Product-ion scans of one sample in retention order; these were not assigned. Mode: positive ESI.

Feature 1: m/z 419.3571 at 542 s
153.027 ... 67
153.059 ... 88
239.148 ... 104
247.244 ... 86
274.975 ... 28
279.199 ... 62
415.180 ... 36
417.219 ... 112
417.259 ... 63
417.292 ... 119
419.351 ... 999

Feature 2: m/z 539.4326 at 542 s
248.126 ... 416
263.195 ... 440
337.103 ... 821
373.090 ... 750
382.331 ... 428
398.328 ... 416
425.379 ... 393
431.408 ... 452
433.401 ... 500
436.351 ... 416
440.394 ... 512
520.415 ... 821
536.455 ... 571
537.439 ... 999

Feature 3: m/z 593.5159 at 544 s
99.084 ... 260
170.060 ... 252
230.152 ... 239
251.222 ... 286
295.197 ... 248
309.267 ... 367
313.271 ... 999
335.154 ... 235
337.276 ... 559
338.276 ... 427
383.162 ... 252
574.382 ... 406
575.484 ... 337
591.443 ... 367

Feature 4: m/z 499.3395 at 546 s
98.102 ... 110
127.079 ... 102
193.101 ... 48
193.127 ... 85
193.965 ... 40
215.102 ... 77
226.025 ... 90
233.114 ... 119
243.126 ... 52
299.262 ... 94
395.352 ... 56
497.401 ... 171
499.346 ... 999

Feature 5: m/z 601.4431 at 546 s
108.080 ... 51
261.102 ... 54
283.255 ... 43
317.169 ... 683
318.157 ... 105
318.187 ... 91
319.193 ... 98
319.221 ... 57
365.139 ... 125
411.339 ... 48
507.413 ... 43
598.469 ... 136
599.462 ... 162
601.447 ... 999

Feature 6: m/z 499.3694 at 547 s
115.067 ... 333
141.166 ... 422
157.102 ... 234
160.117 ... 239
195.140 ... 354
215.096 ... 999
216.100 ... 234
233.185 ... 239
236.209 ... 250
286.917 ... 250
304.074 ... 260
337.300 ... 224
398.329 ... 286
497.378 ... 395

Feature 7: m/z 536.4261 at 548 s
81.059 ... 99
96.046 ... 131
99.051 ... 112
175.111 ... 386
187.135 ... 99
193.126 ... 999
209.172 ... 135
233.147 ... 103
262.239 ... 103
262.255 ... 124
274.769 ... 101
277.178 ... 112
348.131 ... 99
493.494 ... 137

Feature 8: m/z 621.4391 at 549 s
93.069 ... 169
173.133 ... 164
175.076 ... 164
194.113 ... 212
195.143 ... 166
211.101 ... 192
226.021 ... 172
243.128 ... 209
433.346 ... 209
618.536 ... 172
619.345 ... 308
619.431 ... 985
619.455 ... 999
619.496 ... 872

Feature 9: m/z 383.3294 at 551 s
95.067 ... 45
95.085 ... 53
151.151 ... 57
164.147 ... 48
171.117 ... 63
175.087 ... 40
176.116 ... 51
177.166 ... 72
183.119 ... 43
191.185 ... 40
213.177 ... 41
271.230 ... 41
381.329 ... 41
383.333 ... 999

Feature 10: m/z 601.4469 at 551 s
117.086 ... 62
186.114 ... 57
317.173 ... 999
318.168 ... 250
319.185 ... 118
320.205 ... 73
411.280 ... 70
411.359 ... 267
412.366 ... 68
598.479 ... 72
599.402 ... 67
599.434 ... 89
599.476 ... 128
601.443 ... 798

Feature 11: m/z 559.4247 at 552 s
109.100 ... 150
149.093 ... 180
151.155 ... 214
187.033 ... 228
191.086 ... 150
206.138 ... 200
275.162 ... 877
275.210 ... 197
276.173 ... 520
277.185 ... 309
283.155 ... 180
297.262 ... 217
542.440 ... 272
559.433 ... 999

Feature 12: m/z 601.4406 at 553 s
169.197 ... 175
179.108 ... 172
207.126 ... 226
317.177 ... 477
318.207 ... 175
319.184 ... 999
320.193 ... 274
337.102 ... 175
365.030 ... 195
365.132 ... 206
411.354 ... 564
412.371 ... 237
598.493 ... 175
599.460 ... 161

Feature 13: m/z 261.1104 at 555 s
141.085 ... 999
215.181 ... 905
227.067 ... 566

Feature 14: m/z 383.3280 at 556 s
175.118 ... 33
197.135 ... 36
201.132 ... 40
201.150 ... 50
225.167 ... 46
229.181 ... 39
258.198 ... 37
269.221 ... 35
281.194 ... 36
338.301 ... 34
338.349 ... 36
381.313 ... 34
381.356 ... 40
383.331 ... 999

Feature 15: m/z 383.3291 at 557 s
95.086 ... 81
107.047 ... 73
158.101 ... 76
223.133 ... 53
225.109 ... 74
271.178 ... 74
301.266 ... 63
366.326 ... 94
374.283 ... 66
381.366 ... 46
383.327 ... 999

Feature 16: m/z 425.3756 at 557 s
121.108 ... 192
151.158 ... 154
179.143 ... 145
180.993 ... 999
189.160 ... 123
203.186 ... 127
219.175 ... 207
237.060 ... 170
283.242 ... 131
293.117 ... 164
327.246 ... 156
329.248 ... 145
349.171 ... 143
423.376 ... 168

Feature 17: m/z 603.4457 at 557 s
107.087 ... 83
166.125 ... 113
197.110 ... 98
207.078 ... 90
229.149 ... 118
288.215 ... 90
317.185 ... 101
319.188 ... 999
320.199 ... 129
321.182 ... 90
365.127 ... 130
396.369 ... 208
550.369 ... 92
601.450 ... 185

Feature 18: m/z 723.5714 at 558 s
180.110 ... 477
196.140 ... 413
305.168 ... 413
411.359 ... 681
440.217 ... 394
495.413 ... 394
547.524 ... 401
663.460 ... 954
664.387 ... 407
720.557 ... 394
720.633 ... 413
721.422 ... 471
721.518 ... 961
721.566 ... 999

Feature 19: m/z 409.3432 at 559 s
97.061 ... 762
107.050 ... 687
108.055 ... 999
109.105 ... 862
165.167 ... 574
173.088 ... 574
174.089 ... 537
191.186 ... 849
203.169 ... 724
215.131 ... 624
231.207 ... 699
254.202 ... 549
289.291 ... 674
407.080 ... 549

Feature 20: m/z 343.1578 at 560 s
105.035 ... 65
163.074 ... 999
164.057 ... 105
164.083 ... 437
323.183 ... 98
341.257 ... 74

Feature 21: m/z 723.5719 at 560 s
85.070 ... 39
112.076 ... 41
155.103 ... 38
215.119 ... 31
313.166 ... 31
378.266 ... 33
383.229 ... 37
396.358 ... 38
397.317 ... 32
411.347 ... 46
439.194 ... 40
704.567 ... 36
721.554 ... 172
723.575 ... 999

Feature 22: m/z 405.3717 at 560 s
114.131 ... 51
121.106 ... 58
153.091 ... 85
167.104 ... 142
181.124 ... 101
195.138 ... 71
223.173 ... 48
251.203 ... 55
267.146 ... 54
269.233 ... 71
307.266 ... 76
351.289 ... 68
387.449 ... 55
405.372 ... 999

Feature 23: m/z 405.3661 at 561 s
93.068 ... 253
139.057 ... 163
139.072 ... 119
153.077 ... 218
159.115 ... 157
163.072 ... 149
167.107 ... 192
223.170 ... 151
237.190 ... 224
265.221 ... 67
367.340 ... 87
403.286 ... 143
405.365 ... 999

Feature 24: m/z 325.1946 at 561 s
165.095 ... 150
261.879 ... 120
269.113 ... 90
279.924 ... 171
285.012 ... 162
323.194 ... 208
323.226 ... 135
325.197 ... 999

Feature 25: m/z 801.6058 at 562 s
203.141 ... 34
223.136 ... 30
233.169 ... 27
309.208 ... 32
329.178 ... 43
487.290 ... 29
785.594 ... 28
797.615 ... 47
798.529 ... 31
798.628 ... 90
799.441 ... 39
799.550 ... 57
799.617 ... 48
801.607 ... 999

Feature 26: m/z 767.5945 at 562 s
87.036 ... 107
99.079 ... 124
141.051 ... 113
190.245 ... 118
233.174 ... 112
251.180 ... 103
291.211 ... 122
311.232 ... 103
447.281 ... 110
455.353 ... 128
485.345 ... 106
487.296 ... 138
765.592 ... 664
767.605 ... 999

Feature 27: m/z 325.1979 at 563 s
125.133 ... 109
191.123 ... 106
207.115 ... 141
231.856 ... 95
261.879 ... 144
267.145 ... 81
289.209 ... 46
305.199 ... 109
325.198 ... 999

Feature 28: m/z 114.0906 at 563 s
114.039 ... 131
114.053 ... 76
114.094 ... 999
114.568 ... 44

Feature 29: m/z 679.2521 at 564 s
191.146 ... 37
217.159 ... 45
337.103 ... 440
338.108 ... 132
361.242 ... 47
365.086 ... 135
365.134 ... 999
366.139 ... 280
367.148 ... 44
377.243 ... 38
393.237 ... 44
677.447 ... 60
677.515 ... 102
677.562 ... 142

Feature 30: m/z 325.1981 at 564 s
263.231 ... 999
266.300 ... 164
323.254 ... 479

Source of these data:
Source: Homo sapiens
Instrument: maXis
Clinical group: deceased
Material: skin swab
Extract: 80% methanol
Treatment: decomposition of donor body outdoors
Method: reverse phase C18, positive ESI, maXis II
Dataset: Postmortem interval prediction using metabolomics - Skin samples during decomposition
